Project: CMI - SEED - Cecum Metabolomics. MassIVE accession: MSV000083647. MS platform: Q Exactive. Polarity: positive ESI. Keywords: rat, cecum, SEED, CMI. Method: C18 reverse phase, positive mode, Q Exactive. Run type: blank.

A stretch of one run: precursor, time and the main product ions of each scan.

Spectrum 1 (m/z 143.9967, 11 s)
84.9597	999
97.0073	92
102.9480	55
102.9702	157
120.0236	237
121.9660	45
122.0191	237

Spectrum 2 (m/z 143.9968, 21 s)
84.9598	999
97.0074	94
102.9702	160
120.0235	312
120.9807	55
121.9663	43
122.0191	317

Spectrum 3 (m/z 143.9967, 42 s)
84.9597	999
97.0075	95
102.0130	46
102.9701	160
120.0235	290
120.9807	41
122.0191	267

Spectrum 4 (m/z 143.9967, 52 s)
84.9597	999
97.0076	97
102.9702	151
120.0235	336
120.9810	54
122.0191	311

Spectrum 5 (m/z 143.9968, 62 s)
84.9598	999
97.0078	90
102.9702	182
120.0236	278
120.9808	44
122.0191	246

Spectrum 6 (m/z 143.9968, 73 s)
84.9598	999
97.0075	99
102.9702	149
120.0235	264
120.9813	47
122.0192	281

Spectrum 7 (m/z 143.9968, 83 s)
84.9598	999
97.0075	90
102.9702	207
120.0235	315
120.9809	43
121.9662	43
122.0192	305

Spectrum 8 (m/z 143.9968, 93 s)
84.9598	999
97.0076	111
102.9703	193
120.0235	305
120.9808	46
122.0192	269

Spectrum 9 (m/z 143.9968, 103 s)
84.9598	999
97.0076	80
102.9700	155
120.0236	291
120.9808	66
121.9661	65
122.0192	341

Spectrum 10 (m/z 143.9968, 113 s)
84.9597	999
97.0075	141
102.9703	179
120.0236	460
121.9660	147
122.0193	618

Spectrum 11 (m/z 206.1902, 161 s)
113.9637	460
114.9645	207
115.9640	645
131.9740	162
132.9756	89
133.9744	185
155.9930	28
165.9906	52
184.0013	64
206.1903	999

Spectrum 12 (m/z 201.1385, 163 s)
75.0994	20
201.1381	999

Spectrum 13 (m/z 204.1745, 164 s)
72.9373	93
113.9636	999
131.9741	386
154.9899	80
204.1747	732

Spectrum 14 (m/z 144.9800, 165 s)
62.9294	195
103.9555	135
121.9661	999

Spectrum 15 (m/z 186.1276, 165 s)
56.0000	21
88.0217	106
121.9666	37
122.9646	67
186.1275	999

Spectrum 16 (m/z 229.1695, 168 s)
169.8136	64
229.1696	999

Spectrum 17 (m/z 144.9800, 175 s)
62.9294	204
103.9555	121
121.9661	999

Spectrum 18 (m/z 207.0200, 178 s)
70.9254	40
115.9639	999
133.9745	285
165.9915	87
184.0016	97

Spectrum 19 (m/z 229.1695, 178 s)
76.9999	48
91.9098	54
218.1605	57
229.1696	999

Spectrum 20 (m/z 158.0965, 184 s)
50.9898	20
71.0905	24
90.0235	22
91.9790	21
102.0913	126
117.9596	133
158.0963	999

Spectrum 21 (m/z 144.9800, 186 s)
62.9295	210
103.9555	129
121.9661	999

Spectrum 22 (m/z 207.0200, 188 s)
115.9640	999
116.9714	67
133.9745	300
165.9914	79
184.0014	126

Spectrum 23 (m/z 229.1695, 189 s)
79.9161	39
106.1119	44
128.0090	39
229.1696	999

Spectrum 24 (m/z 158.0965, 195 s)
102.0914	59
115.9641	40
117.9599	130
158.0964	999

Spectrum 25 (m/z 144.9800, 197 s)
62.9294	193
103.9556	102
121.9661	999

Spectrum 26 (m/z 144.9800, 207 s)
62.9294	164
103.9556	121
121.9661	999
144.9821	57

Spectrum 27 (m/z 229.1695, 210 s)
127.0470	51
229.1691	999

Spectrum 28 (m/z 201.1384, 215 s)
117.9593	30
119.9576	22
147.1418	24
201.1381	999

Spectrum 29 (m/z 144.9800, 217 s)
62.9295	177
103.9555	120
120.9648	45
121.9661	999
144.9821	42

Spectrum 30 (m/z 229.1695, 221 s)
54.0105	44
55.9668	38
65.8823	45
91.9107	65
170.8615	58
229.1695	999

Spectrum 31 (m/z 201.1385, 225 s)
105.8495	22
117.9593	24
163.8632	21
187.2352	24
201.1380	999

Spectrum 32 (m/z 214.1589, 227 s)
50.0427	36
62.0136	36
91.9520	38
131.9304	73
147.0054	45
149.9401	161
166.0988	41
214.1586	999

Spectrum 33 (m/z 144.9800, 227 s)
62.9294	203
103.9556	104
120.9648	47
121.9661	999

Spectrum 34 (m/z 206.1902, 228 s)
115.9640	490
133.9744	117
184.0014	59
206.1902	999

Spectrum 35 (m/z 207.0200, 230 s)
115.9640	999
133.9745	285
184.0016	126

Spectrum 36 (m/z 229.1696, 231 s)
73.1182	45
112.2087	61
117.2758	58
229.1694	999

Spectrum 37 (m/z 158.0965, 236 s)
102.0920	47
117.9596	107
138.1167	38
158.0963	999

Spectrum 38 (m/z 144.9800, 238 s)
62.9294	162
103.9556	115
121.9661	999

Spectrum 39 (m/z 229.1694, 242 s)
68.6169	47
80.5125	38
113.9499	50
133.7770	50
136.1941	45
141.3809	46
229.1699	999

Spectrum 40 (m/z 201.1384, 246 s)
52.0708	16
67.0031	17
117.9596	20
201.1381	999

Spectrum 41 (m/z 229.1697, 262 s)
53.9371	41
79.1008	44
91.9831	43
229.1702	999

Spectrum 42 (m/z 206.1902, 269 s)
115.9641	635
133.9746	178
156.9909	27
165.9911	31
184.0010	30
206.1903	999

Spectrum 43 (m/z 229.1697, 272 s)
138.0599	52
174.8262	50
189.0387	51
219.0364	58
229.1696	999

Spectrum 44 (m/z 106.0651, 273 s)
51.0894	71
51.7353	80
54.5097	77
58.7448	78
60.5231	62
64.3718	79
73.3631	81
79.0544	132
89.2484	75
103.9417	87
106.0652	999

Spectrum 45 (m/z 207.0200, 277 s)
115.9640	999
133.9745	267
165.9908	75
184.0014	102

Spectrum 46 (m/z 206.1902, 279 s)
115.9640	566
133.9744	166
134.0961	25
165.9913	29
184.0012	83
206.1902	999

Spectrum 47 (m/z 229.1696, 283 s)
80.0132	40
107.9066	35
134.1608	35
140.9652	38
229.1694	999

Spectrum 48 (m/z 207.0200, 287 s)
115.9640	999
133.9746	240
184.0013	139

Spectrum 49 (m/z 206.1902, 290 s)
115.9640	591
116.9721	24
133.9742	166
165.9906	25
184.0019	92
206.1904	999

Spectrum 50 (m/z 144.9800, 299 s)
62.9295	139
103.9556	131
120.9647	42
121.9661	999

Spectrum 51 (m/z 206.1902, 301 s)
115.9639	526
133.9748	156
165.9910	26
184.0017	70
206.1903	999

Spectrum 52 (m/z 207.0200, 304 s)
115.9641	999
133.9745	218
184.0015	109

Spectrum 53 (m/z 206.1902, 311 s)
115.9640	577
133.9745	160
165.9902	51
184.0017	55
206.1903	999

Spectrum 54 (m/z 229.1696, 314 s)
94.0946	55
96.8825	41
111.8532	43
229.1697	999

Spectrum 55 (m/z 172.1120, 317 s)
72.0446	47
83.0854	10
89.0708	62
116.9715	45
172.1120	999

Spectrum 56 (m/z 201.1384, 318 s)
62.0488	17
63.0944	17
117.9594	42
201.1380	999

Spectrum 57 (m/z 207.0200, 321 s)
115.9640	999
133.9743	279
184.0014	111

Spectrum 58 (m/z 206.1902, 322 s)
115.9640	563
116.9720	28
133.9746	152
165.9907	25
184.0018	51
206.1902	999

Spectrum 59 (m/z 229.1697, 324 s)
76.9923	47
139.1085	62
153.0495	58
229.1697	999

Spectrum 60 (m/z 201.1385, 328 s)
61.9630	23
109.9564	22
117.9593	37
159.9092	22
201.1380	999

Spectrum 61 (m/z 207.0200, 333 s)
115.9641	999
133.9746	340
165.9907	84
184.0014	118

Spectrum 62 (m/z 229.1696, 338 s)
50.9347	47
95.9092	59
107.0180	52
175.9824	54
229.1695	999

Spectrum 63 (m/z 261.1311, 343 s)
50.0295	52
178.0873	66
189.8613	81
261.1310	999

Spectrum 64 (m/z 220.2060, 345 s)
72.9373	27
113.9633	68
131.9738	23
135.0914	27
138.9590	188
156.9695	493
160.0863	21
161.0707	39
162.1280	21
178.0968	61
179.0931	35
179.9865	26
202.0978	23
220.2061	999

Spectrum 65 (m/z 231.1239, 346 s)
107.0604	121
148.0866	310
149.0713	56
149.0825	121
150.0664	130
150.0773	37
172.0877	107
188.1180	45
189.1140	224
190.0958	98
190.1111	34
190.1330	32
214.0982	42
231.1210	999

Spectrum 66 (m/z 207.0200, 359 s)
113.9636	62
115.9640	999
116.9717	47
133.9745	301
156.9907	43
165.9909	79
184.0014	115

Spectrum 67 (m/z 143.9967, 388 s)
56.9652	41
60.9581	81
62.9294	165
79.0179	87
84.9597	739
88.0232	71
97.0075	133
102.9702	127
103.9555	110
120.0235	303
120.9648	89
120.9810	56
121.9660	999
122.0191	944

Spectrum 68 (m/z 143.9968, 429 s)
84.9598	999
97.0074	98
102.9702	155
120.0235	319
120.9812	43
122.0192	326

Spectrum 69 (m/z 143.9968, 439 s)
84.9598	999
97.0076	120
102.9480	45
102.9702	168
120.0235	296
120.9807	71
121.9662	47
122.0192	290

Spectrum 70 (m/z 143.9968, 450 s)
84.9598	999
97.0077	82
102.9479	45
102.9702	159
120.0236	296
120.9809	56
121.9661	52
122.0191	315

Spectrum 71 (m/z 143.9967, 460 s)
84.9597	999
97.0074	110
102.9702	173
120.0235	302
120.9808	49
121.9660	48
122.0191	296

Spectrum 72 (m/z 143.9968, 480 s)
84.9598	999
97.0077	91
102.9701	191
120.0236	304
120.9804	61
121.9659	40
122.0192	313

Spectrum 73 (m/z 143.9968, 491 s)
84.9598	999
97.0077	84
102.9702	165
120.0236	315
120.9807	51
121.9661	50
122.0192	324

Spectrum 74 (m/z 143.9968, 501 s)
84.9598	999
97.0076	86
102.9703	180
120.0236	291
120.9808	42
121.9660	45
122.0191	276

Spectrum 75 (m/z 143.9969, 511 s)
84.9598	999
97.0077	135
102.9702	176
120.0236	301
120.9816	56
122.0192	284

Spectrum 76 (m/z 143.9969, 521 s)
84.9598	999
97.0076	97
102.9703	177
120.0236	325
120.9815	49
122.0192	319

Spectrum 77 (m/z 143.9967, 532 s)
84.9597	999
97.0076	113
102.9702	194
120.0234	296
120.9811	54
122.0191	336

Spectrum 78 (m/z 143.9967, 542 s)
84.9597	999
97.0075	121
102.9703	192
120.0235	340
120.9808	62
122.0191	370

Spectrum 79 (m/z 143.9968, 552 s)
84.9598	999
97.0076	88
102.9702	193
120.0236	251
120.9809	67
122.0193	312

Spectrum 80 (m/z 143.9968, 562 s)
84.9598	999
97.0076	103
102.9703	187
120.0236	345
120.9807	53
122.0192	298

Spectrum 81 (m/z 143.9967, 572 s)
84.9598	999
97.0076	115
102.9701	186
120.0236	300
120.9809	63
122.0192	297

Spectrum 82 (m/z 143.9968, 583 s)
84.9598	999
97.0075	108
102.0130	41
102.9701	190
120.0235	361
120.9808	66
122.0192	324

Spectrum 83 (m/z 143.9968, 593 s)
78.9973	65
84.9598	999
97.0077	160
102.9703	188
120.0236	470
120.9806	69
121.9663	219
122.0191	592

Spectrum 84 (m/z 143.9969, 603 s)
60.9582	67
62.9295	76
79.0181	62
84.9598	999
97.0075	212
102.0129	45
102.9703	213
103.9554	40
120.0234	495
121.9661	686
122.0192	996

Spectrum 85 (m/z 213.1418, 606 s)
88.0758	32
129.0477	176
131.0271	102
131.9298	339
131.9741	34
145.0425	354
149.9403	757
167.9511	33
179.1001	35
195.1304	200
197.1109	53
213.1418	999

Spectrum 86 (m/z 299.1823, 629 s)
59.0494	26
253.1765	106
261.8104	24
282.2784	25
299.1824	999

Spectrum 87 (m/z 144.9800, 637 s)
62.9294	179
103.9555	135
121.9661	999
144.9822	40

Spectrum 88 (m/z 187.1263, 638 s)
83.0854	218
88.0215	808
104.9537	72
116.1065	69
122.9646	406
123.9639	71
145.9805	122
154.8340	63
187.1228	999

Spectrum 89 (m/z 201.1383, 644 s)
58.2584	18
87.6258	22
100.7517	21
112.4125	24
124.9093	24
201.1378	999

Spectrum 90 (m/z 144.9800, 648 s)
62.9294	189
103.9555	135
121.9661	999
144.9822	42

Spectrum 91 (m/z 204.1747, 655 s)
72.9374	27
113.9638	459
131.9742	193
154.9898	25
204.1748	999
